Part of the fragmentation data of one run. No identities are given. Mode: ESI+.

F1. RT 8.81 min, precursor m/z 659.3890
mz,intensity
659.380,100
619.337,33
321.140,19
609.849,15
357.956,15
634.479,13
452.103,13
133.091,12
488.683,12
543.299,12
555.410,12
205.050,11
651.341,11
289.142,11
543.266,10
574.736,10
632.332,10
597.351,10

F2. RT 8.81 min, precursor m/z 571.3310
mz,intensity
199.115,100
420.209,88
554.370,88
343.144,84
313.268,73
431.295,71
248.137,66
374.196,62
432.157,59
488.250,59
512.296,59
340.242,55
272.053,54
133.087,50
237.223,50
511.255,50
109.074,48
212.189,48

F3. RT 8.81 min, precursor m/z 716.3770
mz,intensity
474.182,100
276.185,51
628.260,46
397.296,42
224.964,41
438.311,41
229.055,41
699.394,39
418.166,35
364.184,33
472.333,32
253.287,28
587.612,27
608.127,26
598.921,25
675.267,25
698.398,25
424.715,24

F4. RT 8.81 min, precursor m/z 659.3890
mz,intensity
628.841,100
527.760,92
619.262,81
389.849,74
514.245,74
426.432,71
601.263,68
631.675,61
478.175,53
547.227,53
287.133,48
314.125,47
371.208,47
265.110,45
469.280,45
642.407,44
416.153,42
494.287,42

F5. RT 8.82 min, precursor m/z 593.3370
mz,intensity
341.172,100
207.074,80
445.251,73
576.665,67
121.105,61
177.116,60
269.165,59
547.339,59
310.156,56
360.215,54
133.092,53
580.314,53
420.235,51
532.273,50
374.176,49
377.285,47
178.103,46
323.117,46

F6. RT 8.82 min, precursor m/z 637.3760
mz,intensity
602.796,100
606.341,47
365.159,44
614.312,41
280.094,37
609.301,36
589.797,34
280.161,33
303.187,33
252.196,31
531.619,31
601.333,29
614.810,29
593.270,28
188.926,27
517.084,26
304.214,25
594.674,25

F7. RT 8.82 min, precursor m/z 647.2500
mz,intensity
603.281,100
604.293,29
343.150,19
143.039,17
588.302,16
251.019,12
462.930,11
629.372,11
344.413,11
177.111,10
603.207,10
602.349,10
101.064,9
125.104,9
125.131,9
583.798,9
600.249,9
215.095,9

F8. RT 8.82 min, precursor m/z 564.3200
mz,intensity
133.084,100
373.192,61
547.314,61
177.099,57
375.227,57
185.093,55
229.121,51
529.365,51
447.341,49
546.287,49
387.153,48
492.779,45
344.889,41
386.947,41
421.209,39
341.152,36
531.291,36
525.205,35

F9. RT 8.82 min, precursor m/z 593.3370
mz,intensity
486.236,100
226.123,61
146.097,45
133.083,42
284.155,41
185.124,40
343.131,38
541.425,38
325.119,37
420.239,33
542.803,33
379.251,32
466.321,32
550.373,32
175.046,31
315.087,31
547.255,30
365.263,28

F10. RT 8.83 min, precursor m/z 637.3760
mz,intensity
324.145,100
376.182,77
615.321,73
543.237,59
614.808,56
165.092,51
453.309,49
89.061,40
423.126,40
528.235,40
603.276,39
439.073,36
488.248,36
538.310,36
480.581,35
590.362,35
619.388,35
455.185,33

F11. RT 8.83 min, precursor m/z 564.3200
mz,intensity
441.802,100
434.004,92
435.219,76
489.296,53
533.299,51
166.101,49
290.162,46
161.071,40
547.246,39
365.150,38
523.147,38
266.107,37
195.066,33
547.293,32
545.799,31
317.213,30
348.166,30
435.139,30

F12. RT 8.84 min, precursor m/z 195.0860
mz,intensity
165.069,100
179.088,24
180.093,16
166.074,14
178.076,10
180.084,7
167.088,5

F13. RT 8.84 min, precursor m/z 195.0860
mz,intensity
165.070,100
180.093,41
166.076,31
179.093,17
152.063,10
153.076,5
179.083,5
178.068,5
112.991,4

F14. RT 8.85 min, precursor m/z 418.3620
mz,intensity
268.300,100
269.305,10
375.294,8
230.128,5
265.167,5
119.086,4
268.321,4

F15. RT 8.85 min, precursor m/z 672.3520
mz,intensity
632.331,100
396.206,73
650.360,70
384.359,51
118.993,49
368.166,47
598.671,47
450.199,44
460.266,44
383.142,42
613.356,42
629.377,42
633.029,42
658.674,42
612.379,40
171.134,37
328.324,37
329.010,37

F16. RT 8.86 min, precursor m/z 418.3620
mz,intensity
268.301,100
269.305,13
333.173,12
282.240,11
164.114,10
401.204,9
351.779,7
315.168,7
234.194,6
379.215,6
294.176,6
278.146,5
316.111,5
339.178,5
221.073,5
265.244,5
227.103,5
105.065,5

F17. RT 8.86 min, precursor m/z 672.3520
mz,intensity
367.154,100
368.165,75
247.103,47
567.184,47
556.316,44
327.167,36
632.358,36
548.022,36
620.969,32
431.148,31
632.336,30
553.277,29
654.408,28
608.014,27
641.398,27
446.195,25
653.658,25
259.096,24

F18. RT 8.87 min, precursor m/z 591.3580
mz,intensity
331.198,100
455.270,85
532.334,71
451.231,57
336.104,54
351.197,53
467.191,50
472.328,49
532.280,49
89.065,47
545.395,42
412.650,41
450.713,38
579.994,37
265.165,36
476.229,36
419.205,35
158.093,35

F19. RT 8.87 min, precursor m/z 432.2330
mz,intensity
263.166,100
291.159,83
231.139,56
295.190,26
203.147,20
231.150,17
232.145,15
264.164,11
292.160,11
247.121,7
131.083,6
241.123,6
373.226,6
217.123,6
288.121,5
295.177,5
385.239,5
163.077,5

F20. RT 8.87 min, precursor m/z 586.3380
mz,intensity
415.229,100
411.711,80
315.135,78
148.087,76
271.125,63
445.146,61
253.148,57
361.863,57
369.165,57
508.323,57
100.118,55
127.080,55
365.153,53
429.069,53
133.077,51
142.140,51
540.339,51
250.837,49

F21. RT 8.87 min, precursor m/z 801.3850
mz,intensity
801.390,100
703.431,35
621.418,17
721.447,10
489.349,9
703.401,7
721.271,7
640.286,5
367.138,5
622.419,5
687.363,4
623.409,4
630.815,4
585.302,4
760.971,3
401.044,3
560.784,3
641.849,3

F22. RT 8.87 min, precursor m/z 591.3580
mz,intensity
451.236,100
361.142,86
419.197,78
237.786,73
570.286,70
417.197,65
195.089,60
463.267,57
534.269,57
485.292,56
253.161,52
444.222,52
224.098,51
461.327,51
390.255,49
408.259,49
194.096,48
407.080,48

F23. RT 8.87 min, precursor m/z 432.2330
mz,intensity
263.164,100
291.157,87
231.141,69
295.188,26
263.176,19
245.151,17
264.169,16
231.154,16
415.132,13
351.197,12
351.176,11
203.155,10
147.082,9
232.138,8
259.130,8
235.181,7
241.122,7
165.094,6

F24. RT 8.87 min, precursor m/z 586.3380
mz,intensity
586.330,100
479.322,42
563.811,36
198.162,34
457.653,33
199.173,32
287.196,30
407.219,30
442.665,23
546.287,23
550.289,22
426.266,22
419.680,20
157.054,20
516.216,19
530.177,19
304.128,18
405.178,18

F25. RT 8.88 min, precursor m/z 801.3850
mz,intensity
801.389,100
621.418,52
703.419,32
703.450,10
704.429,10
622.425,10
603.427,9
741.238,7
627.648,7
541.198,5
622.408,5
316.800,5
783.393,5
647.316,5
675.437,5
630.391,4
644.887,4
565.242,4

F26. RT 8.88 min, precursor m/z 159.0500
mz,intensity
115.055,100
116.065,22
144.057,20
141.071,11
144.062,11
91.054,11
129.069,9
131.088,8
116.059,8
145.055,7
75.035,6
103.057,6
106.075,5
114.051,4
91.061,4

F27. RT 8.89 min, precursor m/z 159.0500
mz,intensity
115.059,100
144.055,65
115.051,65
91.054,40
116.064,34
141.067,29
116.058,21
92.064,19
129.072,19
144.067,15
142.066,15
131.076,12
145.093,11
118.066,8
127.058,8
141.075,8
128.062,8
129.081,7

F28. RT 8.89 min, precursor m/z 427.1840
mz,intensity
345.160,100
346.162,34
346.172,13
139.121,5
158.962,5
183.116,4
242.160,4

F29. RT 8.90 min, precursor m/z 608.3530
mz,intensity
543.315,100
415.260,86
367.158,72
296.190,70
387.189,69
323.288,67
591.370,59
305.254,56
175.075,52
210.087,50
420.230,45
218.165,42
299.179,41
541.208,39
165.046,37
306.213,37
327.253,37
350.346,37

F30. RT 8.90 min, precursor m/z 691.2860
mz,intensity
647.305,100
206.998,58
225.018,57
647.281,49
225.005,46
489.352,43
648.309,32
143.031,31
445.246,30
527.711,30
89.063,29
298.133,27
367.167,27
434.109,24
656.265,22
660.337,21
100.110,20
513.205,19

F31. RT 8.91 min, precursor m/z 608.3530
mz,intensity
358.152,100
120.074,91
429.140,79
567.230,75
207.055,74
601.073,72
592.349,70
149.101,63
517.224,60
505.315,58
177.088,56
251.169,53
363.133,53
187.068,47
504.223,47
291.200,46
489.177,46
568.286,46

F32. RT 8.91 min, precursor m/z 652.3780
mz,intensity
600.694,100
367.168,55
406.234,38
383.148,31
592.340,29
313.179,25
369.157,25
553.322,25
571.367,25
636.367,25
303.173,22
177.108,21
619.320,21
241.000,20
328.190,20
421.260,20
537.758,20
616.360,20

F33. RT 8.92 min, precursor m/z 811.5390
mz,intensity
811.537,100
349.167,17
498.767,15
765.865,14
733.429,11
134.095,10
763.291,10
599.034,9
513.209,9
724.530,9
633.135,8
694.383,7
673.815,7
711.349,7
286.177,7
594.802,7
606.843,6
634.339,6

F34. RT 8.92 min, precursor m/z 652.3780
mz,intensity
652.379,100
416.183,27
100.118,18
479.215,17
591.318,16
582.245,15
630.341,15
383.204,12
538.991,11
236.175,10
243.141,10
421.177,9
522.367,9
523.259,9
553.303,9
603.450,9
635.454,9
395.221,9

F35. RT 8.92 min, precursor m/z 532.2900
mz,intensity
532.293,100
231.139,33
119.089,26
446.193,26
443.365,25
410.257,22
454.248,22
216.101,21
505.062,21
265.166,20
191.111,19
306.173,18
252.170,18
472.221,18
323.130,17
207.057,17
365.201,17
421.281,17

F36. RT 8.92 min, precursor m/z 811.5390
mz,intensity
811.542,100
580.109,8
807.739,8
553.615,7
799.378,7
395.309,7
80.953,6
427.206,6
677.367,6
687.018,6
661.286,6
133.089,5
462.307,5
796.243,5
780.732,5
518.260,4
523.157,4
724.878,4

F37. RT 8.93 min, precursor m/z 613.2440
mz,intensity
226.061,100
317.170,21
327.134,15
570.291,13
356.785,12
135.084,11
299.162,11
196.177,10
528.185,10
554.282,8
328.145,8
540.819,8
328.125,8
500.800,7
487.091,7
327.296,7
395.261,7
321.131,6

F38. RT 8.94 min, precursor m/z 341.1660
mz,intensity
301.075,100
112.118,52
327.203,47
198.071,41
300.187,40
296.215,39
100.073,38
293.142,38
157.103,35
242.120,32
81.074,31
202.780,31
132.998,30
296.329,29
298.210,29
324.129,29
175.158,28
223.025,28

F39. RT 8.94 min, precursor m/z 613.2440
mz,intensity
226.062,100
415.178,20
471.177,13
139.013,10
571.226,10
143.106,9
151.077,9
468.238,9
227.057,8
327.119,8
213.129,7
245.083,7
400.827,7
541.278,7
456.682,6
527.245,6
292.237,6
335.694,5

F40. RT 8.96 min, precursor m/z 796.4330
mz,intensity
225.002,100
401.106,61
85.101,56
402.192,47
227.091,44
273.243,43
309.189,42
639.241,40
616.474,36
461.105,35
651.458,33
177.120,32
787.952,30
448.229,29
535.610,27
603.334,27
782.057,27
788.886,27

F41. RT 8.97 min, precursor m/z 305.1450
mz,intensity
143.086,100
143.096,39
171.116,23
264.229,15
144.088,13
199.109,12
206.212,11
144.095,9
233.141,8
81.077,7
131.080,7
161.995,7
270.177,7
139.082,6
264.140,6
121.103,6
81.070,5
285.037,5

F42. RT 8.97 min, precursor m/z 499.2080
mz,intensity
195.005,100
303.252,52
328.276,50
481.333,48
275.173,43
332.195,43
177.122,40
222.154,39
459.217,37
245.127,36
441.236,35
383.128,34
375.243,30
377.119,30
207.070,28
329.208,28
152.078,27
185.095,27

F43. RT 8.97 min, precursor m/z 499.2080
mz,intensity
195.002,100
357.152,38
439.226,37
467.218,36
190.098,35
451.769,31
279.191,30
341.061,30
311.109,29
309.026,28
358.161,28
329.178,28
163.075,27
377.254,22
373.300,21
211.140,21
239.065,21
349.226,21

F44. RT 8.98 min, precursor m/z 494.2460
mz,intensity
327.143,100
328.150,16
190.121,16
285.197,15
207.146,13
233.036,12
248.186,12
279.120,11
353.772,11
302.104,9
494.243,9
119.086,9
343.025,9
322.903,9
371.191,9
395.182,9
358.284,8
268.988,7

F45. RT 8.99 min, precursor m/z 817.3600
mz,intensity
817.368,100
801.410,15
808.821,14
385.109,11
772.769,9
796.080,8
593.386,8
771.367,8
624.477,8
692.055,8
460.165,7
720.378,7
571.134,6
722.058,6
761.339,6
133.104,6
383.208,6
418.051,6

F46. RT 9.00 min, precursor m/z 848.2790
mz,intensity
363.136,100
839.966,96
839.992,77
729.437,68
644.397,62
804.378,60
428.284,58
485.230,55
610.981,55
808.401,55
573.226,53
812.299,51
590.252,47
217.157,45
736.016,45
205.090,43
219.002,43
418.164,43

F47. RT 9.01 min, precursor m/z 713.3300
mz,intensity
713.338,100
615.364,47
533.386,43
533.365,36
615.379,27
633.376,18
367.150,18
534.357,16
369.155,15
617.830,12
354.222,10
369.138,10
672.298,10
367.168,9
616.393,9
368.149,9
480.739,8
576.265,7

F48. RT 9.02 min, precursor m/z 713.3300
mz,intensity
713.338,100
615.369,75
533.366,48
369.150,28
534.361,21
367.157,20
393.211,10
633.376,10
369.161,9
584.808,9
672.331,8
616.382,8
337.258,8
589.953,8
368.156,7
668.461,6
367.171,6
379.282,6

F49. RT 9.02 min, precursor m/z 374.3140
mz,intensity
133.067,100
311.230,11
81.072,9
205.035,8
218.024,7
333.205,7
124.044,6
123.088,6
250.229,6
211.113,5
229.120,5
124.037,5
276.195,5
293.187,5
81.080,5
107.089,5
242.281,4
115.059,4

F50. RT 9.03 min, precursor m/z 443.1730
mz,intensity
361.135,100
192.945,13
192.955,10
362.140,8
174.943,4

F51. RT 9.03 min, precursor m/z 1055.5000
mz,intensity
711.321,100
367.156,25
949.157,14
274.885,8
912.486,7
1028.554,6
712.321,6
367.138,6
1031.905,6
1015.486,6
843.629,5
1053.165,5
713.341,4
920.337,4
1049.455,4

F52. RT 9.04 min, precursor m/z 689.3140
mz,intensity
367.152,100

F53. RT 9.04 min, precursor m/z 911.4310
mz,intensity
911.425,100
900.845,4
868.427,3
226.013,3
763.488,3
863.482,3
867.439,2
567.343,2
876.488,2
444.105,2
721.386,2
875.193,2
570.102,2
824.423,2
420.208,2
313.065,2
422.209,2
894.231,2

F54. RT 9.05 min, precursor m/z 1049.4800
mz,intensity
1049.464,100
952.609,9
834.477,6
1017.622,4
674.751,4
937.044,3
1005.456,3
383.129,3
754.292,3
714.790,2
723.273,2
888.335,2
894.505,2
367.144,2
705.346,2
1043.219,2
918.468,2
368.176,2

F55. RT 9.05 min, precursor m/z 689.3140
mz,intensity
367.155,100
689.319,93
521.145,10
660.348,8
368.160,7
615.789,5
505.239,5
523.292,5
344.231,4
367.204,4
423.263,4

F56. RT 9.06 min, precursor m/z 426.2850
mz,intensity
345.158,100
176.973,67
210.149,14
100.118,8
280.269,7
111.047,7
264.076,7
210.168,7
327.176,6
182.150,5
199.987,5
298.268,5
249.201,5
182.159,5
263.191,5
346.160,4
248.196,4
129.059,4

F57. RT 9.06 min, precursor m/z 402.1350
mz,intensity
283.263,100
275.117,86
361.135,78
293.071,68
192.074,49
176.934,40
230.119,38
259.036,38
244.035,37
245.175,37
385.276,37
185.128,35
249.202,35
171.116,34
287.159,34
361.184,34
95.020,33
361.037,32

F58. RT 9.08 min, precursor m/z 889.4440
mz,intensity
889.443,100
791.485,19
729.249,7
848.382,7
273.247,6
386.227,6
569.076,6
516.493,6
710.485,6
799.233,6
687.295,5
792.481,5
709.488,5
555.429,4
701.280,4
547.242,4
133.094,4
651.336,4

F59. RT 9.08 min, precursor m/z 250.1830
mz,intensity
221.121,100
219.108,75
93.066,41
173.134,28
135.116,26
107.086,25
137.107,24
235.137,23
131.085,23
163.043,21
131.094,18
175.162,18
196.169,17
81.074,17
135.082,16
207.159,16
91.055,16
126.084,15

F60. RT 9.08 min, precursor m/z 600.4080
mz,intensity
101.061,100
583.299,28
102.059,12
102.064,11
559.211,11
388.334,10
367.147,10
110.046,9
463.272,9
488.265,9
332.147,9
451.187,9
244.130,7
519.148,7
375.159,7
473.274,7
585.411,7
175.139,6

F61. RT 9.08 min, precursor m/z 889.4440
mz,intensity
889.455,100
791.481,19
664.678,11
792.481,10
728.324,9
604.427,7
709.470,6
771.280,6
709.451,5
188.107,4
885.793,4
457.112,4
883.779,4
710.491,4
590.275,4
485.249,4
792.454,4
467.310,3

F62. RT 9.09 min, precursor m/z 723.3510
mz,intensity
723.347,100
683.335,67
89.065,43
684.345,42
367.162,35
399.661,35
408.181,33
410.898,33
715.544,33
673.426,31
677.357,31
255.099,30
428.888,30
682.402,30
580.812,27
144.105,27
190.082,24
353.157,24

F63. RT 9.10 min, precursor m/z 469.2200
mz,intensity
271.129,100
303.161,88
243.145,47
317.181,39
289.175,23
289.187,22
331.165,20
297.041,20
257.156,18
260.163,18
353.184,17
431.275,17
187.151,16
369.139,15
365.195,15
235.148,14
285.170,13
409.206,13

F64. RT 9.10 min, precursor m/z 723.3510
mz,intensity
723.342,100
364.226,44
367.141,26
524.254,26
684.336,26
512.269,25
249.185,24
249.196,22
574.519,22
614.372,21
381.196,20
503.077,19
674.336,19
381.175,19
333.664,18
327.164,17
394.131,17
423.670,17

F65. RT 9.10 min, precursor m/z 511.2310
mz,intensity
119.088,100
489.254,97
380.013,95
471.226,72
189.090,68
364.235,68
405.215,65
429.130,58
408.261,55
412.238,55
353.141,53
421.735,53
466.248,53
334.140,52
275.064,50
502.756,50
353.281,48
299.272,47

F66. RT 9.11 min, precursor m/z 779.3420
mz,intensity
779.347,100
735.359,10
669.370,10
634.352,7
745.251,6
662.155,5
620.247,5
761.341,3
522.784,3
225.013,3
430.233,3
445.094,3
574.864,3
574.611,3
697.426,2
738.360,2
621.715,2
719.415,2

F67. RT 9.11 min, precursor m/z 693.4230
mz,intensity
693.427,100
664.828,13
222.120,11
351.132,11
340.089,10
458.220,9
407.215,8
284.093,8
440.240,8
367.220,7
675.249,7
637.343,7
681.380,7
438.111,6
629.389,6
496.226,6
662.427,6
672.740,6

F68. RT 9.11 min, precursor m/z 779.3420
mz,intensity
779.346,100
735.357,14
325.021,5
420.176,5
413.845,4
744.252,4
596.291,4
773.682,4
742.230,4
336.105,3
736.384,3
321.164,3
520.907,3
145.105,3
353.655,2
295.107,2
437.210,2
461.270,2

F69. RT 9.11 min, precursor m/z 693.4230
mz,intensity
625.381,100
135.070,95
488.254,95
279.210,92
341.223,89
675.397,87
155.105,82
597.296,82
181.091,79
653.292,79
647.481,76
684.057,76
173.053,71
347.203,71
421.123,71
509.294,66
550.817,66
657.374,66

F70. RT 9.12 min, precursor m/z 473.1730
mz,intensity
351.131,100
431.314,11
351.108,7
433.315,7
351.154,5
148.089,4
355.178,4

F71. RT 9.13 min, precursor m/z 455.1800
mz,intensity
415.211,100
365.260,85
415.226,76
414.198,67
121.105,61
438.276,61
240.151,59
353.134,52
419.289,51
383.272,47
238.178,46
408.211,45
369.221,42
157.096,34
337.122,34
69.074,33
151.111,32
321.694,30

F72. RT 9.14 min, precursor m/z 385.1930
mz,intensity
219.138,100
191.144,63
219.149,23
345.224,21
251.163,18
325.235,18
135.112,17
201.130,16
151.111,15
189.129,14
194.108,14
173.133,13
192.146,13
275.170,13
345.211,13
119.087,12
163.148,12
249.228,11

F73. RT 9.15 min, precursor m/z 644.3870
mz,intensity
430.266,100
609.841,52
339.178,40
377.157,40
597.289,40
546.303,39
455.249,38
514.288,36
640.615,36
357.148,35
546.082,35
281.012,34
629.951,32
636.376,29
534.363,28
607.769,28
307.186,27
588.264,27

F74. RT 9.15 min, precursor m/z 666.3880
mz,intensity
429.205,100
596.256,100
606.358,95
604.362,84
649.352,77
478.331,70
497.221,65
642.612,65
544.466,63
239.118,58
352.187,58
407.700,58
449.006,58
583.245,58
585.943,58
426.924,56
508.373,56
625.145,56

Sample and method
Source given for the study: cover crops
Preparation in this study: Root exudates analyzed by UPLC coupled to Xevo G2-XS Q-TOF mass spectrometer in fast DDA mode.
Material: root exudate
Data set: CoverCrop RootExudates LCMS/MS DDA
Tags: cover crops
